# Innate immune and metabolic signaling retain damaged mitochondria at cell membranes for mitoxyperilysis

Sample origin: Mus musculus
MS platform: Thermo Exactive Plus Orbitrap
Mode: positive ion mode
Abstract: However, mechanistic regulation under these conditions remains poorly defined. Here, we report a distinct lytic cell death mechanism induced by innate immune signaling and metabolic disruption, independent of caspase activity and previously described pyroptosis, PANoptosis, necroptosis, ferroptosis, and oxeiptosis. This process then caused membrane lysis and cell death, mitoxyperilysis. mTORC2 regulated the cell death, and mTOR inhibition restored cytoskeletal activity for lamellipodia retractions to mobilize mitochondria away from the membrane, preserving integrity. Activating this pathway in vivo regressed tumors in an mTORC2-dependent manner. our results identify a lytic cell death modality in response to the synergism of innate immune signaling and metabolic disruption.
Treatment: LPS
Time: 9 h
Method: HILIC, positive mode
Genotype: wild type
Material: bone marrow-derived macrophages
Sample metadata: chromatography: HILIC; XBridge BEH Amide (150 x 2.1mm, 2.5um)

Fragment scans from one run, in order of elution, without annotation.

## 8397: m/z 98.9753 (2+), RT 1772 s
[56.9651,100]
[71.0492,2]
[74.9753,1]
[98.9753,59]
[116.9859,41]

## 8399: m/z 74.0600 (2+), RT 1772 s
[56.0498,14]
[57.0338,25]
[59.0368,2]
[74.0600,100]

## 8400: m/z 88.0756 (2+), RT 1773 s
[60.0447,4]
[70.0652,35]
[71.0491,2]
[71.0685,1]
[72.9981,4]
[88.0757,100]
[91.6215,1]

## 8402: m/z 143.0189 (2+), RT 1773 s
[55.0546,2]
[97.1012,2]
[101.0083,19]
[102.0090,5]
[119.0189,100]
[120.0195,24]
[125.0248,2]
[137.0295,27]
[138.0300,7]
[161.0462,7]

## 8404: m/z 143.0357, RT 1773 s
[55.0546,1]
[97.1011,2]
[101.0083,20]
[102.0090,5]
[119.0189,100]
[120.0194,20]
[125.0247,2]
[137.0295,29]
[138.0300,6]
[143.0353,16]

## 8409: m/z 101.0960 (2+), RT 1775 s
[53.0026,5]
[55.0546,30]
[56.0498,3]
[57.0702,100]
[58.9611,2]
[59.0494,7]
[59.0606,14]
[60.0446,3]
[84.0444,2]
[119.0190,50]

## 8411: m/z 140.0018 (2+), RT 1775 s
[56.9651,11]
[98.9753,100]
[116.9859,81]
[134.9965,40]
[153.0069,4]

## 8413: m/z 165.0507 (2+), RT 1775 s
[69.0336,8]
[95.0856,6]
[101.0084,18]
[109.1013,9]
[119.0190,86]
[119.0855,6]
[124.0244,13]
[137.0296,23]
[142.0350,100]
[160.0455,23]

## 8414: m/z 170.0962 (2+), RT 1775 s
[59.0606,1]
[70.0651,1]
[92.0495,10]
[93.0573,8]
[111.0917,12]
[112.0758,1]
[124.0064,1]
[145.9664,1]
[163.9772,1]
[170.0964,100]

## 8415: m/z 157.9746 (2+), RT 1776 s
[56.9651,6]
[57.9351,3]
[98.9753,100]
[116.9719,42]
[116.9859,77]
[131.9954,4]
[134.9587,5]
[134.9965,37]
[152.9693,16]
[153.0070,3]

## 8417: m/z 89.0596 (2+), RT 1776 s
[58.0290,5]
[65.5112,3]
[71.0685,3]
[72.0444,14]
[72.0808,13]
[77.0350,2]
[77.1102,2]
[81.1198,3]
[83.5720,2]
[89.0597,100]

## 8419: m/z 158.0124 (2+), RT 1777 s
[56.9651,6]
[57.9351,3]
[98.9753,100]
[116.9720,40]
[116.9859,79]
[131.9954,4]
[134.9587,4]
[134.9965,36]
[152.9693,17]
[153.0070,4]

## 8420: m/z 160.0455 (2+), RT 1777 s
[101.0083,8]
[118.0349,9]
[118.9674,27]
[119.0190,29]
[124.0243,8]
[137.0296,8]
[142.0350,61]
[154.9647,12]
[160.0455,100]
[178.0561,25]

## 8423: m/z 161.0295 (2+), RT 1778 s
[87.0441,4]
[101.0084,16]
[119.0190,100]
[120.0195,3]
[133.0648,3]
[137.0296,32]
[143.0354,7]
[161.0296,7]
[179.0401,8]
[179.0570,3]

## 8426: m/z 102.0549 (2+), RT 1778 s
[56.0498,100]
[57.0702,15]
[58.0735,15]
[60.0447,17]
[60.0810,17]
[74.0601,8]
[84.0444,32]
[84.0808,5]
[85.0284,4]
[102.0550,26]

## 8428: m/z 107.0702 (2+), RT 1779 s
[54.8910,2]
[63.0442,4]
[77.3122,2]
[77.4835,3]
[79.0542,5]
[88.1438,2]
[89.0597,100]
[91.0542,6]
[107.0704,2]
[121.5979,2]

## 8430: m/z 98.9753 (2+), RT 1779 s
[56.9651,100]
[71.0492,2]
[98.9754,63]
[116.9859,41]

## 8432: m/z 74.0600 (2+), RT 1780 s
[56.0498,16]
[57.0338,24]
[74.0601,100]

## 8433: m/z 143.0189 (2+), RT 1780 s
[55.0546,1]
[97.1012,2]
[101.0084,20]
[102.0091,5]
[119.0190,100]
[120.0195,22]
[125.0247,2]
[137.0296,27]
[138.0300,6]
[161.0462,6]

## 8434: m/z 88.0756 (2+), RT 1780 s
[53.0390,1]
[56.0498,1]
[60.0447,4]
[70.0652,33]
[71.0492,2]
[71.0685,2]
[72.9980,4]
[88.0757,100]

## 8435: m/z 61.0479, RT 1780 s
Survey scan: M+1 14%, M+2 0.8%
[61.0417,17]
[61.0480,100]

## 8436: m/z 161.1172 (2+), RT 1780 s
[87.0441,5]
[101.0083,15]
[105.0699,1]
[119.0190,100]
[120.0197,3]
[133.0648,3]
[137.0296,34]
[143.0352,6]
[179.0401,8]
[179.0569,4]

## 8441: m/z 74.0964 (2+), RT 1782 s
[56.0498,4]
[57.0338,7]
[74.0965,100]

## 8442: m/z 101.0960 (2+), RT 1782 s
[53.0026,5]
[55.0546,30]
[56.0498,2]
[57.0702,100]
[58.9611,2]
[59.0494,7]
[59.0607,16]
[60.0447,3]
[83.0493,2]
[119.0190,55]

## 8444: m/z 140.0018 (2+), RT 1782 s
[56.9651,14]
[98.9754,100]
[116.9859,82]
[134.9965,40]
[153.0070,5]

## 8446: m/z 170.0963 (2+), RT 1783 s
[59.0606,1]
[68.0495,1]
[70.0653,2]
[92.0495,9]
[93.0573,8]
[111.0918,14]
[145.9665,1]
[153.0697,1]
[163.9773,1]
[170.0965,100]

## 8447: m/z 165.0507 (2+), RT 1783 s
[69.0337,7]
[95.0856,8]
[101.0084,15]
[109.1012,7]
[119.0190,68]
[123.0806,7]
[124.0244,8]
[137.0297,20]
[142.0351,100]
[160.0456,21]

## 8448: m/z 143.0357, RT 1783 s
[83.0856,2]
[97.1012,2]
[101.0084,20]
[102.0091,5]
[119.0190,100]
[120.0195,20]
[125.0246,2]
[137.0296,28]
[138.0301,6]
[143.0355,16]

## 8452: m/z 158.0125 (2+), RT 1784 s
[56.9651,6]
[57.9351,3]
[98.9753,100]
[116.9720,38]
[116.9859,73]
[131.9954,3]
[134.9586,4]
[134.9965,31]
[152.9693,14]
[153.0070,3]

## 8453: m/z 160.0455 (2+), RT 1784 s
[101.0083,8]
[118.0350,9]
[118.9674,33]
[119.0190,29]
[136.0457,7]
[137.0295,8]
[142.0350,66]
[154.9648,12]
[160.0455,100]
[178.0561,23]

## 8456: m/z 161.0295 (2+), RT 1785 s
[87.0441,5]
[101.0084,16]
[119.0190,100]
[120.0196,3]
[133.0648,5]
[137.0296,33]
[143.0354,6]
[161.0297,7]
[179.0402,7]
[179.0569,3]

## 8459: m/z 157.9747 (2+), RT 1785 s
[56.9651,6]
[93.9559,3]
[98.9753,100]
[116.9720,38]
[116.9859,75]
[131.9954,3]
[134.9586,4]
[134.9965,36]
[152.9693,15]
[153.0071,4]

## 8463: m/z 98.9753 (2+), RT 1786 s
[56.9651,100]
[71.0492,1]
[98.9753,62]
[116.9859,40]

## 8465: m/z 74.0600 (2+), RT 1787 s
[56.0498,15]
[57.0338,24]
[74.0600,100]

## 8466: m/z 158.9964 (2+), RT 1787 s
[56.9651,12]
[72.0444,12]
[98.9753,100]
[99.9787,7]
[114.0549,5]
[116.9859,80]
[117.9892,7]
[131.0856,9]
[134.9965,41]
[153.9669,5]

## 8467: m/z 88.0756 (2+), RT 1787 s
[53.0025,1]
[56.0498,1]
[56.9650,1]
[60.0447,3]
[70.0652,33]
[71.0493,2]
[71.0685,2]
[72.9981,4]
[76.5152,1]
[88.0757,100]

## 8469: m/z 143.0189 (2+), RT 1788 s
[82.9976,1]
[83.0855,2]
[97.1011,2]
[101.0084,19]
[102.0091,5]
[119.0190,100]
[120.0195,21]
[137.0296,33]
[138.0301,7]
[161.0462,6]

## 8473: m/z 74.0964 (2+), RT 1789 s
[56.0498,4]
[57.0338,8]
[74.0964,100]

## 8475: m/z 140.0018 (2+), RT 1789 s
[56.9651,14]
[98.9754,100]
[116.9859,78]
[134.9965,40]
[153.0071,5]

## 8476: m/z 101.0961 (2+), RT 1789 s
[53.0026,5]
[55.0546,30]
[56.0498,3]
[57.0702,100]
[58.9611,2]
[59.0494,7]
[59.0607,14]
[60.0446,3]
[83.0492,2]
[119.0190,54]

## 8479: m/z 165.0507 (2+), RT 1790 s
[69.0336,8]
[95.0856,8]
[101.0084,19]
[109.1014,8]
[119.0190,65]
[119.0857,8]
[124.0242,15]
[137.0296,18]
[142.0350,100]
[160.0455,19]

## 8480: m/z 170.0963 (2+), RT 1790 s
[65.0388,1]
[68.0495,1]
[70.0652,2]
[92.0495,9]
[93.0573,7]
[111.0917,13]
[163.9770,1]
[170.0965,100]

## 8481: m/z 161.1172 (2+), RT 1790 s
[87.0441,4]
[101.0084,17]
[119.0190,100]
[119.0856,2]
[120.0196,3]
[133.0648,4]
[137.0296,29]
[143.0353,6]
[179.0401,7]
[179.0571,3]

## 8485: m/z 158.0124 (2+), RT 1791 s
[56.9651,5]
[57.9351,3]
[98.9753,100]
[116.9719,31]
[116.9859,70]
[131.9953,3]
[134.9586,3]
[134.9964,30]
[152.9692,11]
[153.0070,3]

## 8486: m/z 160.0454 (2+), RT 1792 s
[101.0083,8]
[118.0349,8]
[118.9674,28]
[119.0190,29]
[124.0244,7]
[137.0296,9]
[142.0350,67]
[154.9647,11]
[160.0455,100]
[178.0561,25]

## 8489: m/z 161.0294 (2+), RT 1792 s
[87.0441,4]
[101.0083,16]
[119.0190,100]
[120.0195,3]
[133.0648,4]
[137.0295,33]
[143.0353,7]
[161.0295,7]
[179.0400,7]
[179.0570,4]

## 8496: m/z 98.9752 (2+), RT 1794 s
[56.9651,100]
[71.0492,1]
[98.9753,63]
[116.9859,41]

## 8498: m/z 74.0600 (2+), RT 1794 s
[56.0498,14]
[57.0338,27]
[74.0600,100]

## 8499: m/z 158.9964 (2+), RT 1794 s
[56.9651,11]
[72.0444,10]
[98.9753,100]
[99.9787,8]
[114.0550,5]
[116.9859,80]
[117.9892,7]
[131.0856,7]
[134.9965,39]
[153.9671,4]

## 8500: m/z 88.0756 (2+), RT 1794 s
[53.0389,1]
[56.0498,1]
[60.0446,3]
[70.0652,32]
[71.0492,2]
[71.0686,1]
[72.9981,3]
[76.5151,1]
[88.0757,100]

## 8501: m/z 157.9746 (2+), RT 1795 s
[56.9651,6]
[57.9351,3]
[98.9753,100]
[116.9719,34]
[116.9859,80]
[131.9953,3]
[134.9585,4]
[134.9964,38]
[152.9692,14]
[153.0070,4]

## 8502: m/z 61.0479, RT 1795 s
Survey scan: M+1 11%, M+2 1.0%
[61.0417,18]
[61.0480,100]

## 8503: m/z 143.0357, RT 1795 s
[83.0855,2]
[97.1013,2]
[101.0084,19]
[102.0091,5]
[119.0190,100]
[120.0195,25]
[125.0247,2]
[137.0296,29]
[138.0300,7]
[143.0354,18]

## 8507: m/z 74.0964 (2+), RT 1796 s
[56.0498,4]
[57.0338,7]
[74.0965,100]

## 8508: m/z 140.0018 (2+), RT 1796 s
[56.9651,13]
[98.9753,100]
[116.9859,78]
[134.9965,36]
[153.0071,4]

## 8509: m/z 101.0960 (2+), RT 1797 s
[53.0026,6]
[55.0546,28]
[56.0498,3]
[57.0702,100]
[58.9611,2]
[59.0494,7]
[59.0607,14]
[60.0447,3]
[83.0492,2]
[119.0190,48]

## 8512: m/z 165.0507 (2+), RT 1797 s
[69.0336,10]
[95.0855,11]
[101.0083,16]
[109.1013,11]
[119.0190,72]
[119.0855,9]
[124.0243,11]
[137.0297,18]
[142.0350,100]
[160.0455,22]

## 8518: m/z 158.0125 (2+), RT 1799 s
[56.9651,6]
[57.9351,2]
[98.9754,100]
[116.9720,28]
[116.9859,64]
[131.9955,2]
[134.9587,4]
[134.9965,25]
[152.9693,11]
[153.0071,3]

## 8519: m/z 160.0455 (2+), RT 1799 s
[101.0084,9]
[118.0349,8]
[118.9675,25]
[119.0190,28]
[136.0456,6]
[137.0296,8]
[142.0350,66]
[154.9647,10]
[160.0456,100]
[178.0562,23]

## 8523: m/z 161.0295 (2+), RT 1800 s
[87.0442,4]
[101.0084,20]
[119.0190,100]
[120.0195,3]
[133.0649,3]
[137.0296,31]
[143.0354,7]
[161.0297,8]
[179.0402,7]
[179.0570,3]

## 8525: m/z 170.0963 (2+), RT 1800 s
[68.0497,1]
[70.0652,1]
[92.0495,9]
[93.0574,8]
[111.0918,11]
[145.9667,1]
[163.9769,2]
[170.0965,100]

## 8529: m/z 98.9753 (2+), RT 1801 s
[56.9651,100]
[71.0492,2]
[98.9753,66]
[116.9859,38]

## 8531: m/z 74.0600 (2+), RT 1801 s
[56.0498,17]
[57.0338,27]
[74.0601,100]

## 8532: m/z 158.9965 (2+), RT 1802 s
[56.9651,10]
[72.0445,9]
[98.9754,100]
[99.9787,7]
[114.0551,5]
[116.9859,81]
[117.9892,7]
[131.0856,6]
[134.9965,35]
[153.9674,5]

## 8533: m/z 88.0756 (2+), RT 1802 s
[53.0389,1]
[56.0498,1]
[56.9651,1]
[60.0446,3]
[70.0652,31]
[71.0492,2]
[71.0685,2]
[72.9981,4]
[88.0757,100]

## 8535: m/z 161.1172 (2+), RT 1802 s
[87.0441,6]
[101.0084,16]
[119.0190,100]
[119.0856,2]
[120.0195,3]
[133.0648,4]
[137.0296,33]
[143.0352,6]
[179.0401,8]
[179.0572,3]

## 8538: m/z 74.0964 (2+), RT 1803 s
[56.0498,4]
[57.0338,6]
[74.0964,100]

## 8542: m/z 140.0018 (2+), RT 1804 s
[56.9651,13]
[98.0600,1]
[98.9753,100]
[116.9859,82]
[134.9965,43]
[153.0070,5]

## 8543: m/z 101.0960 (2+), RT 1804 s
[53.0026,6]
[55.0546,29]
[56.0498,3]
[57.0702,100]
[58.9611,2]
[59.0494,6]
[59.0606,14]
[60.0446,3]
[83.0492,2]
[119.0190,45]

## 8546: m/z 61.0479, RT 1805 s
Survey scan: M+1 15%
[61.0417,18]
[61.0480,100]

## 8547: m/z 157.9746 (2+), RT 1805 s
[56.9651,6]
[57.9351,2]
[98.9753,100]
[116.9720,29]
[116.9859,74]
[131.9954,3]
[134.9587,3]
[134.9965,30]
[152.9693,12]
[153.0071,2]

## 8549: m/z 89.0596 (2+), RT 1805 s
[50.9245,3]
[52.1353,3]
[54.4079,3]
[58.0289,5]
[72.0444,19]
[72.0808,14]
[80.9587,4]
[84.0056,3]
[86.4029,3]
[89.0597,100]

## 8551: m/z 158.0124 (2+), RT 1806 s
[56.9651,5]
[93.9560,2]
[98.9754,100]
[116.9720,31]
[116.9859,68]
[131.9955,3]
[134.9587,4]
[134.9965,28]
[152.9693,12]
[153.0070,2]

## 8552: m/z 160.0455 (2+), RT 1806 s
[101.0084,7]
[118.0349,8]
[118.9674,32]
[119.0190,29]
[124.0244,6]
[137.0296,7]
[142.0350,66]
[154.9647,11]
[160.0455,100]
[178.0561,25]

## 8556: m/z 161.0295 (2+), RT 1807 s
[87.0441,6]
[101.0084,18]
[119.0190,100]
[120.0195,3]
[133.0648,5]
[137.0296,30]
[143.0353,6]
[161.0296,8]
[179.0401,6]
[179.0569,3]

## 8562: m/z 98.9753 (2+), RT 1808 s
[56.9651,100]
[71.0492,1]
[98.9753,66]
[116.9859,41]

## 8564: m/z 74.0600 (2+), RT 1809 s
[56.0498,12]
[57.0338,24]
[74.0601,100]

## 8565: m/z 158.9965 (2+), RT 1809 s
[56.9651,11]
[72.0444,10]
[98.9753,100]
[99.9787,8]
[114.0551,4]
[116.9859,79]
[117.9892,6]
[131.0856,5]
[134.9965,40]
[153.0072,4]

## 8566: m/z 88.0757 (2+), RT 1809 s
[53.0389,1]
[56.0498,1]
[56.9651,1]
[60.0446,3]
[70.0652,31]
[71.0492,2]
[71.0685,1]
[72.9981,3]
[76.5152,1]
[88.0757,100]

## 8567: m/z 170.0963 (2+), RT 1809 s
[59.0606,1]
[70.0652,2]
[91.6231,1]
[92.0495,7]
[93.0573,7]
[111.0917,11]
[124.0064,1]
[145.9666,1]
[163.9773,1]
[170.0965,100]

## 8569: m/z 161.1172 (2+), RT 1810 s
[87.0441,7]
[101.0084,22]
[119.0190,100]
[119.0855,2]
[120.0196,4]
[133.0648,4]
[137.0295,25]
[143.0354,7]
[179.0401,8]
[179.0567,3]

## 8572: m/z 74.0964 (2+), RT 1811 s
[56.0498,4]
[57.0338,6]
[74.0964,100]

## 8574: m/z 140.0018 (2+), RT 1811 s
[56.9651,12]
[91.6213,1]
[98.9753,100]
[116.9859,77]
[134.9965,36]
[153.0070,4]

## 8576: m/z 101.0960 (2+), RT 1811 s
[53.0026,6]
[55.0546,31]
[56.0498,2]
[57.0702,100]
[58.9611,2]
[59.0494,7]
[59.0607,14]
[60.0446,3]
[83.0491,2]
[119.0190,43]

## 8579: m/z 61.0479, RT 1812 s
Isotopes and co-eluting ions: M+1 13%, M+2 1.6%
[61.0417,17]
[61.0480,100]

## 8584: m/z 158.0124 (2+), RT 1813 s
[56.9651,5]
[57.9350,2]
[98.9753,100]
[116.9719,27]
[116.9858,69]
[131.9954,3]
[134.9586,3]
[134.9964,30]
[152.9692,10]
[153.0069,3]

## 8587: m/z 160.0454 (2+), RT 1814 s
[101.0083,7]
[118.0349,9]
[118.9674,36]
[119.0190,29]
[124.0243,7]
[137.0295,7]
[142.0349,64]
[154.9646,12]
[160.0455,100]
[178.0560,23]

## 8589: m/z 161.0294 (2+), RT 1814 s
[87.0441,5]
[101.0084,17]
[119.0190,100]
[120.0195,3]
[133.0648,4]
[137.0296,29]
[143.0354,7]
[161.0296,7]
[179.0401,7]
[179.0570,3]

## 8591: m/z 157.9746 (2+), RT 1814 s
[56.9651,5]
[57.9351,2]
[98.9753,100]
[116.9719,31]
[116.9859,72]
[131.9954,3]
[134.9586,4]
[134.9964,30]
[152.9692,11]
[153.0070,3]

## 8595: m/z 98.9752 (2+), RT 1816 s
[56.9651,100]
[71.0492,1]
[98.9753,69]
[116.9859,39]

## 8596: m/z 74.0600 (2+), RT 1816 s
[56.0498,14]
[57.0338,26]
[74.0600,100]

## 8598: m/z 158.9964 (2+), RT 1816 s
[56.9651,10]
[72.0444,9]
[98.9753,100]
[99.9786,7]
[114.0550,5]
[116.9859,82]
[117.9891,7]
[131.0855,5]
[134.9964,40]
[153.0070,4]

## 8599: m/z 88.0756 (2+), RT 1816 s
[53.0389,1]
[56.0497,1]
[56.9650,1]
[60.0446,3]
[70.0652,30]
[71.0492,2]
[71.0685,1]
[72.9980,4]
[76.5151,1]
[88.0757,100]

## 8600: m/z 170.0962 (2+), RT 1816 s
[59.0606,1]
[68.0496,1]
[70.0652,2]
[92.0494,7]
[93.0573,8]
[111.0917,13]
[112.0755,1]
[163.9771,1]
[170.0964,100]

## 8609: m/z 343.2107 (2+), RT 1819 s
[57.0702,13]
[74.0601,6]
[86.0600,13]
[111.0077,7]
[139.0027,100]
[157.0132,97]
[176.0918,6]
[246.1195,10]
[261.0305,8]
[263.1459,32]

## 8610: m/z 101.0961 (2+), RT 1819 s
[53.0026,7]
[55.0546,32]
[56.0498,3]
[56.9651,2]
[57.0702,100]
[58.9611,2]
[59.0494,7]
[59.0606,16]
[60.0446,3]
[119.0190,41]

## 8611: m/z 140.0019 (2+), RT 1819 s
[56.9651,12]
[98.9753,100]
[116.9859,78]
[134.9965,37]
[153.0071,4]

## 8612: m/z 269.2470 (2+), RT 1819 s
[57.0702,27]
[69.0700,22]
[81.0699,14]
[83.0855,22]
[95.0855,15]
[97.1012,17]
[111.0077,17]
[121.1012,15]
[139.0026,100]
[157.0132,37]

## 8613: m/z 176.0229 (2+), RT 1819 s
[98.9753,100]
[116.9719,38]
[116.9859,79]
[131.9955,11]
[133.9747,40]
[134.9965,40]
[151.9852,19]
[152.9692,20]
[158.0125,7]
[176.0231,9]

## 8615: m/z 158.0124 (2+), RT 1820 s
[56.9650,6]
[57.9350,2]
[98.9753,100]
[116.9719,27]
[116.9858,67]
[131.9952,2]
[134.9586,3]
[134.9964,25]
[152.9691,9]
[153.0070,3]
